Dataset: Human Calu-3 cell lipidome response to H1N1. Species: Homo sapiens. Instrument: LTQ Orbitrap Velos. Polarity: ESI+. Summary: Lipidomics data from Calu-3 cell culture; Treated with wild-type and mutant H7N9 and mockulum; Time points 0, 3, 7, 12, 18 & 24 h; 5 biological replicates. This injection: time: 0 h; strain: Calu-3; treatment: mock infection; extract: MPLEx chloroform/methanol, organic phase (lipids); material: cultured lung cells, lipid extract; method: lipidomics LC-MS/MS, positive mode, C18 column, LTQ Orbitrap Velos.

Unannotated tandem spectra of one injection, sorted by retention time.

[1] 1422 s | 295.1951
strong (>30%): 277.2254
medium (5-30%): 157.0621 207.0964 217.0746 221.0242 249.1631 259.2324 263.2529 278.2280
weak (<5%): 97.0589 109.0841 137.0987 139.1308 141.0562 155.1237 159.1763 177.0895 179.2333 183.0609 185.1384 193.1603 209.1982 219.2547 221.8750 225.1678 235.2217 236.0558 237.1133 244.8885 251.1789 253.1688 267.3055 280.1815

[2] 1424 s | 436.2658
strong (>30%): 138.9990 164.0067 180.0255 181.0333
medium (5-30%): 98.9842 122.9802 140.9909 165.0020 183.0416 229.0023 230.0054
weak (<5%): 123.9754 137.0010 162.0086 165.0313 178.0275 181.9932 184.0448 210.9502

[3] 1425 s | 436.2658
strong (>30%): 179.9667 228.9479 380.1231
medium (5-30%): 138.9241 163.9787 179.0601 181.0737 229.9112 322.9734 324.0037 324.9510 376.1365 377.2419 378.3278 379.1532 391.2362 394.3765 418.2184 419.2727
weak (<5%): 163.0507 165.0313 177.9969 183.0339 212.9332 320.3216 322.3071 325.9998 326.9035 360.0132 400.2176 426.7030

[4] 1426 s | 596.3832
strong (>30%): 257.1324 270.1335 339.1350 340.0608 341.3740 535.2517 537.1172 539.2528 577.6404 579.3950
medium (5-30%): 171.0027 199.0017 200.1665 226.9456 239.0318 249.0822 283.3077 294.9747 420.3558 441.2137 453.0468 463.2586 473.3101 504.0797 514.3110 523.1911 536.1173 560.1089 564.3848 567.6991

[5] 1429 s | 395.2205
strong (>30%): 173.0105 313.1670 377.1083
medium (5-30%): 94.8646 98.9842 109.1011 140.8956 140.9718 149.1342 158.9953 170.9948 185.0112 189.0057 209.0821 251.2304 254.9604 273.2401 286.1287 295.1972 309.1747 331.1777 335.1630 337.6974 357.0826 359.0992 377.2725 378.1950 393.1059

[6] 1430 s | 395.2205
strong (>30%): 377.0313 395.2231
medium (5-30%): 323.3077 352.3028 378.1674
weak (<5%): 165.1641 204.1096 220.1780 227.1145 267.2399 283.0595 307.3430 318.9042 320.2588 321.2030 335.2256 349.3521 359.2616 367.4152 375.1191 393.1814

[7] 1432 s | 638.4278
strong (>30%): 583.2745
medium (5-30%): 380.3871 439.5143 582.3110 621.6815
weak (<5%): 301.2068 312.2707 340.8840 355.2505 383.2174 398.2628 437.3304 451.3520 527.2486 551.1328 579.3984 580.6545 584.2169 594.4070 595.8348 622.4540

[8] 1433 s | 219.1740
strong (>30%): 201.1562 203.1976
medium (5-30%): 89.1189 111.0191 145.1392 161.1813 176.9877 178.0762 178.8612
weak (<5%): 95.0928

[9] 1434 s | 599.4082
strong (>30%): 219.1739 220.1773 221.1803
medium (5-30%): 343.1482 344.1522
weak (<5%): 163.1124 425.3261

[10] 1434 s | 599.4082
strong (>30%): 219.0919 220.0991 221.1048 582.4032
medium (5-30%): 203.1057 342.9897 526.3521 581.5182
weak (<5%): 344.1623 425.2956 475.3555 476.1602 525.6020 541.3444 563.3751 580.2863 591.0275

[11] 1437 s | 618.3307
strong (>30%): 618.3295
medium (5-30%): 100.1294 105.0710 106.9770 172.0000 195.8515 229.1439 319.1670 381.4497 449.9976 503.8486 579.3026

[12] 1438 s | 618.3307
strong (>30%): 306.1556 416.3775 559.5790 562.4386 588.2623 600.6288
medium (5-30%): 178.0990 221.1323 271.1413 294.3071 332.2285 361.8360 430.3774 478.4454 484.4945 573.7131 578.9105 599.7292 615.2115
